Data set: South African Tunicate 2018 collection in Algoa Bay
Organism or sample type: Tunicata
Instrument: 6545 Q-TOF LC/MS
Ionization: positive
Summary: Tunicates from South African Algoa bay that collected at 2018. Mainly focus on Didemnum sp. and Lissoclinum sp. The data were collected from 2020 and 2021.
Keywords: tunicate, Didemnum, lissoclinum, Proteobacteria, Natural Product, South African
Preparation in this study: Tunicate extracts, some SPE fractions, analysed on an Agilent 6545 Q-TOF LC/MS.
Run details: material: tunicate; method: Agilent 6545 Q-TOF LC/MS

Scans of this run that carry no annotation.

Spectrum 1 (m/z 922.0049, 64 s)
57.0689 30
95.0120 10
167.9362 40
175.9861 31
229.9206 26
259.9496 27
321.9251 28
436.9399 13
453.9471 16
454.9321 8
484.0001 9
544.9453 22
565.9710 12
658.9699 8
677.9781 22
789.9951 51
790.9908 13
922.0039 100

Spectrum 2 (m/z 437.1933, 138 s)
89.0571 15
103.0369 15
119.0842 2
202.9826 7
280.8956 4
305.1160 11
327.0388 5
352.1226 3
357.1692 4
371.8084 7
373.1424 20
377.1528 14
393.7768 2
402.2278 8
437.1961 100

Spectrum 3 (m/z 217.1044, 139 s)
56.0129 49
96.9286 20
121.0890 45
133.0638 100
152.0595 26
173.0819 2
174.0570 36

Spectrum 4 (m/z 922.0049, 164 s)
65.0113 29
117.0533 21
154.9970 35
175.9868 21
321.9258 17
341.9314 12
433.9445 18
452.9632 11
453.9470 19
454.9319 11
523.9485 15
657.9604 22
677.9812 25
679.9749 16
773.1724 13
789.9927 60
807.9988 12
922.0092 100

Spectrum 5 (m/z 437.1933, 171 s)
89.0590 27
109.1026 36
151.0847 100
154.0324 16
361.9732 32
368.1650 55

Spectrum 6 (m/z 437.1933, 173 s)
80.0526 6
86.0962 4
160.9836 5
240.0800 7
251.1010 9
261.0454 4
345.1209 6
350.0555 12
373.1868 5
397.1661 6
409.0336 8
437.1941 100

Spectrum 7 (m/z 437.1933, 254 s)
69.0704 6
74.0662 11
103.0752 11
167.1061 3
180.9771 1
184.0711 5
199.1720 10
242.1938 5
264.2579 1
303.1168 3
351.1787 2
398.7280 5
412.9442 1
420.2077 3
423.3259 1
437.1936 100

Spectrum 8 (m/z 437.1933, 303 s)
57.0686 63
67.0541 56
124.1198 32
128.9991 66
159.0932 13
186.2238 5
195.1333 13
205.0516 24
208.9258 16
217.0017 45
217.0343 3
237.1250 24
265.1804 5
275.8111 46
279.9576 16
314.2102 31
437.1883 100

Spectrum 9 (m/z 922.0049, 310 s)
64.0151 9
105.0427 9
140.0673 7
150.9520 9
158.9623 13
566.9451 4
566.9948 2
683.2513 3
744.6452 14
810.2569 11
835.0919 2
864.2900 5
922.0106 100

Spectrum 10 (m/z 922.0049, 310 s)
51.0042 15
73.0080 38
89.0593 15
106.9658 32
154.9988 18
212.9125 32
291.9375 23
322.9375 26
341.9339 16
431.9461 21
440.9953 16
474.9388 21
565.9554 19
677.9827 68
769.9763 29
789.9854 61
790.9845 18
922.0092 100

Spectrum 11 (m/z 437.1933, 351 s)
71.0836 67
73.0287 37
137.0282 18
204.8324 17
227.1999 12
284.9332 16
295.1122 33
304.1236 100
337.1449 38
363.9795 63
364.7537 24
364.7747 4

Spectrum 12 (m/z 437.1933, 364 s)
57.0683 65
82.9793 37
99.0089 37
103.0540 26
159.0330 100
159.0595 6
169.0448 8
243.1317 27
255.2315 42
300.0573 14
305.1307 5
333.1504 43
341.2479 71

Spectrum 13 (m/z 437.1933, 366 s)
71.0489 60
71.0857 100
73.0288 42
84.0806 65
84.9590 83
89.0603 36
99.0076 64
162.9448 63
201.8104 47
290.9722 43

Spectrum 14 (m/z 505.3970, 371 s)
85.1029 4
87.0438 11
103.0377 4
240.2311 49
241.2328 8
242.2069 10
315.0988 5
359.0501 5
429.1629 8
448.1881 4
464.1703 5
464.4014 3
476.1135 16
500.0022 4
505.3964 100

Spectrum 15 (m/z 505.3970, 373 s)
240.2306 26
241.2330 9
266.1765 4
267.1772 6
300.2046 8
310.2242 3
412.0135 4
429.1707 10
433.7934 6
489.2992 7
505.3971 100

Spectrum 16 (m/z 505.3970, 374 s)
57.0684 24
72.0444 100
72.0800 2
119.0166 15

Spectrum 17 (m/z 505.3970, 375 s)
64.9770 5
74.0691 13
80.0542 5
89.0581 4
240.2320 91
241.2337 26
266.1783 6
271.2038 14
334.0497 4
357.1840 15
361.0749 12
424.1990 3
429.1686 8
445.3412 5
461.1045 6
505.3986 100

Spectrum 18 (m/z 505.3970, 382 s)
64.9771 5
72.0451 7
210.1115 3
222.1378 5
240.2316 46
241.2361 10
243.0886 3
364.1848 2
420.9907 2
429.1667 2
463.3684 2
505.3966 100

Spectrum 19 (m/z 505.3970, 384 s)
71.0837 2
240.2315 29
241.2384 7
241.2638 1
266.1768 7
282.1603 4
462.2316 4
463.2488 4
467.2321 3
489.2697 6
505.3975 100

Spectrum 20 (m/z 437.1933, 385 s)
57.0689 59
72.0451 48
110.1035 27
111.1153 98
124.9910 84
161.0992 17
235.1015 73
277.8914 7
339.1521 63
379.1565 21
437.1882 100

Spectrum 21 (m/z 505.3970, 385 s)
72.0442 8
113.0576 6
133.0847 6
145.0853 5
177.1094 4
240.2320 63
241.2333 11
242.2383 5
252.1548 3
266.1716 7
295.1461 1
371.1469 3
389.2073 6
429.1187 2
438.2411 4
505.3965 100

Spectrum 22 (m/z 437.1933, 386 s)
57.0695 6
113.0609 2
133.0868 1
153.0424 2
177.1113 3
184.0733 5
198.9861 1
250.1326 1
304.1177 3
319.1128 3
328.8580 4
352.1902 3
391.3036 2
392.1246 2
392.6830 1
399.1862 3
423.3344 2
437.1927 100

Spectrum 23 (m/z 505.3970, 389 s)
57.0689 8
71.0866 4
87.0437 2
119.0845 8
133.0807 3
202.0566 2
240.2333 53
241.2341 11
263.0905 2
266.1732 7
352.1890 2
376.2220 5
377.1941 5
429.1728 6
438.8160 2
465.8589 1
505.3974 100

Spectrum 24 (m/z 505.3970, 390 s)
57.0709 2
71.0839 6
169.1943 5
177.1066 6
193.0847 2
215.0225 3
240.2310 24
241.2369 6
266.1667 8
320.1191 2
429.1664 1
446.2361 1
505.3968 100

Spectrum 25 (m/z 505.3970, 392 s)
89.0592 19
107.9655 4
113.0953 3
131.0342 1
155.0991 1
221.1368 7
240.2327 22
242.2372 2
266.1712 7
267.1753 3
342.7900 1
359.1866 1
367.2419 2
397.1497 3
429.1684 1
462.3666 1
463.1443 2
505.3958 100

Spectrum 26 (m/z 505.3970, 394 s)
72.0890 7
144.0753 12
240.2322 54
241.2401 15
266.1658 2
410.7713 5
429.1635 3
490.3427 7
505.3983 100

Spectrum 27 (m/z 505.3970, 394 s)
57.0688 3
72.0445 28
89.0588 2
117.0717 6
133.0863 3
225.1090 5
240.2326 100
241.2096 5
241.2343 16
242.2058 7
242.2370 2
266.1735 11
385.1548 3

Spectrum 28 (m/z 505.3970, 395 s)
72.0455 5
73.0484 6
240.2313 44
241.2357 9
269.0022 3
362.2188 5
381.1647 2
428.2165 2
429.1662 3
505.3947 100

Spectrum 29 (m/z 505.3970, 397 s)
57.0701 9
210.8992 6
240.2313 45
240.9901 1
266.1714 2
369.1439 1
374.8203 2
461.1411 2
505.3958 100

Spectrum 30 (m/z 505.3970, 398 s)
57.0711 3
67.0549 3
71.0859 4
72.0448 42
73.0480 4
124.1090 4
170.9618 3
177.1368 6
240.2323 100
241.2355 26
266.1714 10
267.1709 3
270.2405 5
479.0817 2

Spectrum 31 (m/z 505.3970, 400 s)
57.0693 9
111.1147 1
212.9637 2
230.2435 6
240.2315 32
241.2356 4
244.1925 3
247.1467 5
257.1884 2
265.1630 1
266.1713 5
387.2484 4
429.1799 3
455.3102 2
505.3989 100

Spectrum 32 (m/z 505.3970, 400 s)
57.0699 5
58.0715 19
72.0449 100
82.0745 15
112.0141 6
122.9527 3
125.9076 14
134.0990 3
240.2329 60
241.2360 17
248.1263 26
331.1737 18

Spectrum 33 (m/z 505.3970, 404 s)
103.0371 6
109.1021 3
133.0875 4
240.2327 48
241.2341 9
266.1679 1
268.1820 3
319.2000 3
355.2218 4
429.1730 4
505.3976 100

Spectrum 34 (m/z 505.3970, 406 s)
73.0656 2
117.0910 2
177.1111 6
229.0162 8
240.2311 55
241.2334 7
266.1726 13
267.1763 2
269.2701 4
479.3084 4
505.3967 100

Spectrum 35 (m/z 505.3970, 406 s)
57.0708 8
72.0447 18
85.1000 5
240.2318 100
250.1076 4
266.1708 10
268.2620 4
269.2220 3
269.2702 3
310.2177 2
424.2347 6

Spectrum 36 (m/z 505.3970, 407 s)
103.0395 3
109.0643 6
226.0491 3
240.2323 14
241.2370 14
266.1716 5
268.2577 6
269.2600 2
327.2273 2
372.1927 7
390.0004 11
402.1034 8
437.4129 3
446.2227 3
459.7753 10
505.3958 100

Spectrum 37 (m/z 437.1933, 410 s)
59.0514 47
97.9826 16
99.1177 10
99.9593 74
119.0847 41
141.9237 33
141.9737 11
193.0419 31
276.8218 16
295.1956 24
437.1872 100

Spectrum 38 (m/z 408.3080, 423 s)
67.0039 14
81.0180 100
89.0589 29
108.0415 38
118.9056 37
136.0706 21
221.0961 22
224.0072 33
233.1148 8
302.1022 13
311.1438 18
347.1595 5

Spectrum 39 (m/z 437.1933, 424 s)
131.0789 5
133.0879 1
169.0458 6
184.0718 3
259.0941 4
346.1889 2
357.1311 4
379.8064 1
380.2332 1
395.0931 1
396.1022 1
437.1939 100

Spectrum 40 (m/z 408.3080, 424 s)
81.0183 100
94.0257 19
99.1157 13
123.0645 24
125.0973 15
136.0746 21
137.0812 11
150.0897 16
206.1515 13
208.1683 20
221.1721 15
221.2239 13
250.1772 94
251.1801 30
327.0774 27
331.0105 18
366.2390 12
391.1908 12

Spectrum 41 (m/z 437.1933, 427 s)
57.0713 2
70.0655 2
80.9461 1
89.0575 1
127.0362 3
135.1154 2
180.9773 1
184.0706 1
205.1058 1
214.2148 1
303.1166 1
315.1411 1
377.2257 1
394.1477 2
400.2141 2
437.1939 100

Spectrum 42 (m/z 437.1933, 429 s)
57.0710 42
70.0646 26
77.0035 59
121.9653 100
200.1412 20
243.0808 64
354.0892 15

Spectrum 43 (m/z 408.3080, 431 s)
81.0189 100
82.0029 8
82.0219 47
94.0246 29
95.0294 67
95.0561 3
145.1008 48
199.0945 60
199.1283 3
206.0874 56
206.1551 22
215.1243 42
262.0690 47
297.0252 29
329.1734 25
330.0056 43
331.0162 44

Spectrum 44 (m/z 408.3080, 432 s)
80.0545 9
81.0182 100
82.0203 16
94.0266 17
108.0420 9
109.0478 9
122.0570 15
137.0820 6
151.0964 10
164.1026 7
165.1071 8
178.1216 12
206.1511 9
221.1722 8
222.1782 11
250.1770 18
266.1714 6
302.7901 9

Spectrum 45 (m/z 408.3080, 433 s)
67.0039 20
73.0276 25
81.0184 100
89.0606 5
94.0259 67
108.0440 9
139.1022 15
170.9253 27
173.0670 11
181.9380 4
186.0479 22
236.1968 12
250.1786 4
251.1801 21
263.0696 13
281.1341 9
308.2133 9
350.2173 16

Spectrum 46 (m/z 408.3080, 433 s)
67.0039 28
67.0532 100
79.0531 4
81.0183 95
81.0676 2
120.0891 66
184.0350 49

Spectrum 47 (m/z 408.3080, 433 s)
81.0198 45
82.0220 32
82.9989 14
83.0223 27
94.0260 100
130.0695 13
133.0852 10
136.0716 28
184.9824 4

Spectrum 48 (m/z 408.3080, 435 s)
81.0186 100
94.0267 17
95.0334 7
103.0747 8
108.0412 11
122.0574 24
136.0714 3
137.0817 10
150.0874 12
164.1031 6
178.1212 11
191.1054 7
221.1731 24
250.1788 36
251.1790 9
307.1248 4
333.1567 3
363.3094 3

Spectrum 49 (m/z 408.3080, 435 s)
67.0017 9
71.0511 4
81.0192 100
89.0591 35
94.0280 43
108.0409 42
108.0880 26
149.1307 30
185.0405 12
198.1266 35
202.0962 5
219.0981 15
220.9957 19
275.0731 8

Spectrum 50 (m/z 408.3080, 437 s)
81.0184 100
94.0261 19
95.0330 7
123.0650 7
130.0855 6
133.0874 9
137.0808 10
150.0878 23
192.1355 14
206.1512 5
220.1642 7
221.1714 10
248.1587 7
250.1777 38
251.1790 15
266.1703 10
350.1864 5
362.2997 8

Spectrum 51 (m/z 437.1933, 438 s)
70.0647 71
113.0688 100
113.1089 3
184.0315 27
236.0845 49
366.3172 27

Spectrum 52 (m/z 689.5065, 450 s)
57.0684 3
87.0439 5
89.0610 3
127.1149 1
309.2171 1
339.1649 2
389.2712 1
403.2950 8
404.2979 5
449.3526 1
452.2465 3
457.3061 2
473.1071 5
504.3061 1
557.1006 1
613.3326 5
689.5076 100

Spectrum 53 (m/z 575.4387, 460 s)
69.0687 3
83.0847 9
133.0849 7
147.0655 4
150.1009 6
175.0941 3
251.2371 3
265.1636 2
277.2149 4
291.1672 5
292.1720 2
393.2774 2
429.3082 1
502.1708 2
513.2900 5
559.3808 1
559.4651 2
575.4381 100

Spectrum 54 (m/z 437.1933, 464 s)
97.1000 36
99.0062 100
130.0897 65
184.0711 77
189.1650 27
195.0525 49
340.2790 28
437.1914 94

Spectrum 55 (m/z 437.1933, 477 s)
57.0710 23
126.0750 34
175.0941 53
179.0702 17
193.1287 40
437.1886 100

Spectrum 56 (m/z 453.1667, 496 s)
103.0398 42
143.0319 28
161.1340 22
181.1794 10
199.0991 25
249.1068 35
295.1582 28
327.0990 8
351.1754 16
363.7866 28
408.3961 6
409.2250 5
414.8157 5
437.1699 11
438.4109 17
453.1645 100

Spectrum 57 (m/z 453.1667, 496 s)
55.9348 96
57.0710 82
58.0737 100
72.0439 97
77.0395 35
109.0629 88
124.9886 28
168.1210 93
184.0992 19
212.2388 37
230.2482 39
241.2381 33
243.1967 8
243.2511 97
266.2098 17
293.0792 36
369.1885 33
370.1456 7

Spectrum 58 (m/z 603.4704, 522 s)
74.0962 2
89.0608 3
133.0844 2
188.0924 1
203.1750 2
263.1642 3
265.1706 1
291.1664 8
292.1707 1
296.2555 7
297.2173 1
298.3140 1
324.2860 3
362.3178 1
382.2915 1
461.3216 1
467.2008 1
603.4694 100

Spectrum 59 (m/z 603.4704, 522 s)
55.0544 7
58.0414 6
72.0431 6
80.9473 5
81.0681 4
83.0853 4
121.0640 7
177.1272 8
269.2590 3
275.1747 10
291.1680 100
292.1715 18
293.1746 5
297.2167 18
298.2195 7
319.1994 5
559.4988 4
603.4692 57

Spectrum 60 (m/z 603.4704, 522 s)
59.0491 3
69.0706 5
88.0749 6
145.0649 3
177.1250 7
237.0672 4
270.2260 4
275.1747 7
289.1878 6
291.1678 100
292.1707 14
293.1788 6
297.2169 25
298.2184 9
319.1988 10
410.3213 7
523.3530 4
603.4722 59

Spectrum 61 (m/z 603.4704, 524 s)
89.0602 3
133.0838 3
207.1023 10
248.2072 3
250.1829 3
263.1632 7
264.1664 3
270.2296 3
291.1682 6
296.2566 7
297.2156 3
319.1960 3
320.2003 1
324.2874 3
382.2896 2
410.3227 2
562.5209 1
603.4719 100

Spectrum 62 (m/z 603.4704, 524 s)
87.0440 8
97.1026 6
121.0481 7
127.1496 5
150.0453 6
163.0759 6
177.1277 10
252.1545 5
276.1738 5
283.2617 7
291.1677 100
292.1707 19
292.2003 6
293.1752 5
297.2171 31
298.2214 5
319.2084 7
603.4711 28

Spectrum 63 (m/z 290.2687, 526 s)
56.0492 20
58.0657 28
74.0598 69
85.1017 10
88.0756 38
118.0858 5
119.0880 2
122.0807 43
125.0965 11
133.1027 21
192.1123 10
228.2287 14
242.2475 60
243.2504 37
247.1517 5
272.2572 9
278.1260 7
290.2668 100

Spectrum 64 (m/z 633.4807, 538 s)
133.0843 1
252.1581 2
256.1925 1
303.2320 1
308.2218 1
311.2966 3
321.1773 4
349.2036 2
377.7995 2
378.2333 1
382.2894 1
382.3302 7
404.3060 2
410.3204 1
411.2538 1
418.1620 1
548.3365 1
633.4805 100

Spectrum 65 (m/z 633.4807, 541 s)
133.0882 2
177.1086 1
250.1765 1
253.1619 1
257.2453 1
311.2913 4
317.2076 2
321.1772 4
324.2855 2
331.1300 1
376.2821 1
382.3294 2
383.3297 1
430.0601 1
467.2737 1
503.3166 1
539.4204 1
633.4803 100

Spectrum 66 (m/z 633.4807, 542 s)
57.0321 3
83.0852 1
147.0627 1
194.0908 2
196.2133 2
250.1754 3
252.1569 1
266.1710 3
275.1463 2
322.1808 2
349.2074 2
352.2684 1
382.3369 3
521.5112 1
581.2469 3
588.9764 2
633.4807 100

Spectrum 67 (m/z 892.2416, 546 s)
207.0321 10
221.0834 29
222.0865 16
281.0500 17
282.0492 11
295.1006 19
341.0184 9
355.0690 74
356.0733 33
357.0657 13
369.1227 5
429.0884 100
430.0901 44
431.0857 20
432.0842 5
503.1059 9
577.1268 7
892.2386 37

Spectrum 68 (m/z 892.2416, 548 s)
207.0322 9
221.0834 31
281.0515 33
282.0486 11
296.1003 7
341.0183 21
355.0709 70
356.0693 19
357.0696 13
429.0882 100
430.0894 51
431.0864 29
489.0586 7
503.1035 8
504.1051 13
505.1018 7
577.1245 8
892.2417 43

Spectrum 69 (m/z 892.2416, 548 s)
73.0464 74
147.0657 73
207.0326 72
221.0836 100
222.0833 33
266.9980 20
281.0512 58
282.0499 16
283.0485 24
341.0181 94
342.0175 31
343.0153 16
355.0694 73
356.0700 29
357.0700 18
429.0878 41
430.0922 14
431.0889 17

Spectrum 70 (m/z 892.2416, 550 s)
207.0323 7
221.0845 33
281.0507 36
282.0449 7
295.1032 10
341.0162 8
355.0695 100
356.0690 12
357.0670 13
369.1218 8
415.0692 9
429.0887 94
430.0885 56
431.0868 20
503.1072 17
504.1092 5
564.0787 5
892.2379 35

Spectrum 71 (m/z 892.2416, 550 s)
73.0472 24
147.0652 47
149.0615 12
207.0323 42
221.0842 89
266.9979 20
281.0504 72
283.0479 11
341.0175 100
342.0175 32
343.0187 16
355.0701 91
356.0704 35
357.0661 22
400.9840 16
415.0345 14
429.0860 34
431.0852 13

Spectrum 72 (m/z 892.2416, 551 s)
147.0652 7
221.0833 19
266.9991 5
281.0510 25
282.0497 9
295.0999 6
341.0137 5
355.0698 84
355.1821 4
356.0712 37
357.0695 13
370.1202 6
429.0891 100
430.0885 47
431.0898 20
504.1044 8
505.1030 7
892.2404 43

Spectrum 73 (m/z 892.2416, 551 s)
73.0469 56
74.0494 11
147.0660 41
207.0322 25
221.0840 95
266.9991 29
281.0511 87
282.0504 11
283.0500 15
341.0175 100
342.0166 42
355.0700 74
356.0693 30
357.0696 15
400.9850 20
415.0355 15
429.0894 38
430.0877 29

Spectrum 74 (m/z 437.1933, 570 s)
69.0702 57
71.0840 66
87.0420 94
107.0833 100
107.1209 4
294.0912 34
304.1222 25
309.1356 60
327.0013 15
361.9728 26
397.1956 15
437.1871 67
